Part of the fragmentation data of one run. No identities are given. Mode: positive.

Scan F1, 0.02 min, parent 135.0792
56.0378: 1
68.0376: 2
81.0453: 1
83.0247: 4
84.0325: 13
93.0453: 100
94.0531: 83
95.0610: 2
107.0496: 2
109.0400: 1
135.0792: 63

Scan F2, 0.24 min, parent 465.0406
53.0715: 1
122.9247: 18
136.9401: 10
148.9403: 2
166.9510: 5
196.9602: 2
381.0793: 100
419.0352: 13

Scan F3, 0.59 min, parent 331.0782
111.0442: 10
125.0599: 13
169.0496: 28
331.0777: 100

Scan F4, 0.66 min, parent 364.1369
85.0289: 5
135.0452: 6
167.0704: 16
185.0806: 11
202.0837: 9
275.8832: 4
364.1366: 100

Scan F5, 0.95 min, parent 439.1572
56.9656: 16
91.9701: 12
135.0443: 12
143.0022: 10
145.0283: 15
163.0390: 100
189.0064: 17
237.0070: 28
255.0170: 46
273.0278: 60
393.0502: 10
411.0586: 26
429.0696: 84
439.1573: 72

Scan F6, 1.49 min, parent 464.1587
103.0546: 11
131.0492: 100
163.0753: 51

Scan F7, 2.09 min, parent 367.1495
50.9267: 3
100.1129: 19
101.1160: 9
148.8451: 3
267.0535: 3
342.9132: 3
367.1506: 100

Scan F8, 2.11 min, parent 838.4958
91.9635: 10
98.0969: 15
398.3405: 5
645.8376: 4
838.4955: 100

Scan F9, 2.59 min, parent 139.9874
56.9654: 7
57.9354: 4
70.9424: 2
74.0969: 100
98.9840: 2
111.9681: 2
114.0890: 14
116.9719: 26

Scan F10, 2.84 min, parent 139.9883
56.9656: 6
57.9357: 5
74.0971: 100
82.0631: 1
98.0607: 1
98.9849: 2
112.0758: 1
114.0891: 16
116.9721: 29
122.0600: 1
129.9790: 1

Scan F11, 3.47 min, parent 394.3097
52.9262: 3
63.9363: 2
65.0195: 3
98.0965: 7
123.0208: 3
135.0798: 19
193.0508: 3
195.1232: 4
209.1166: 22
394.3094: 100

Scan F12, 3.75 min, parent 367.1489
100.1117: 2
261.0254: 2
331.1721: 5
367.1490: 100

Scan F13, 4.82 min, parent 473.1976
67.0423: 2
154.9417: 9
172.9522: 26
190.9626: 14
210.9675: 12
228.9785: 20
238.7502: 2
246.9890: 5
319.1943: 9
337.2046: 21
388.6521: 2
455.1868: 12
473.1976: 100

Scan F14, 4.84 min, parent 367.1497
81.0704: 12
94.9392: 6
115.0957: 6
125.9797: 7
161.1321: 8
233.9756: 7
349.2875: 7
367.1491: 100

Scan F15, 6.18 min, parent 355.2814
218.8680: 11
308.8996: 24
331.9164: 12
355.2811: 100

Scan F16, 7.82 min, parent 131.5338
57.9357: 2
62.9300: 7
78.9995: 3
85.0767: 4
86.0971: 2
88.0050: 79
91.0298: 37
97.0101: 100
100.0148: 3
106.0153: 11
111.0206: 3
115.9645: 24
116.9723: 11
121.9665: 6

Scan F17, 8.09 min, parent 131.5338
62.9301: 9
78.9997: 3
85.0769: 4
86.0974: 4
88.0052: 83
91.0300: 70
97.0104: 100
100.0150: 3
106.0156: 13
107.9512: 3
111.0209: 3
115.9648: 23
116.9727: 10
121.9668: 7

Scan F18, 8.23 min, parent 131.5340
57.9358: 2
62.9301: 8
78.9994: 3
85.0769: 6
86.0972: 3
88.0050: 87
91.0299: 76
97.0103: 100
106.0154: 12
107.9512: 3
111.0208: 5
115.9646: 25
116.9725: 10
121.9666: 6

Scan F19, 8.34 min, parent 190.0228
67.0300: 100
80.0503: 2
85.0405: 4
107.0609: 3
108.0563: 7
122.0715: 3
123.9646: 6
125.9802: 9
148.9960: 6
149.0822: 62
150.0899: 3
167.0067: 34
173.0818: 3
177.0029: 3

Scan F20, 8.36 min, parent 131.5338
62.9300: 11
78.9994: 3
85.0768: 4
86.0971: 2
88.0049: 79
91.0297: 77
97.0101: 100
100.0150: 3
106.0153: 10
107.9509: 4
111.0207: 5
115.9644: 22
116.9724: 9
121.9665: 8

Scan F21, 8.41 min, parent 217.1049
84.9605: 11
151.9406: 10
152.9393: 6
172.0975: 8
176.0529: 3
217.1049: 100

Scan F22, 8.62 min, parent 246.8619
84.9602: 8
132.0597: 6
178.1876: 7
180.8884: 13
190.0640: 11
197.8905: 7
208.8837: 24
219.0903: 100
226.8936: 69

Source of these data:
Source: Solanum tuberosum
Acquired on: Orbitrap
Run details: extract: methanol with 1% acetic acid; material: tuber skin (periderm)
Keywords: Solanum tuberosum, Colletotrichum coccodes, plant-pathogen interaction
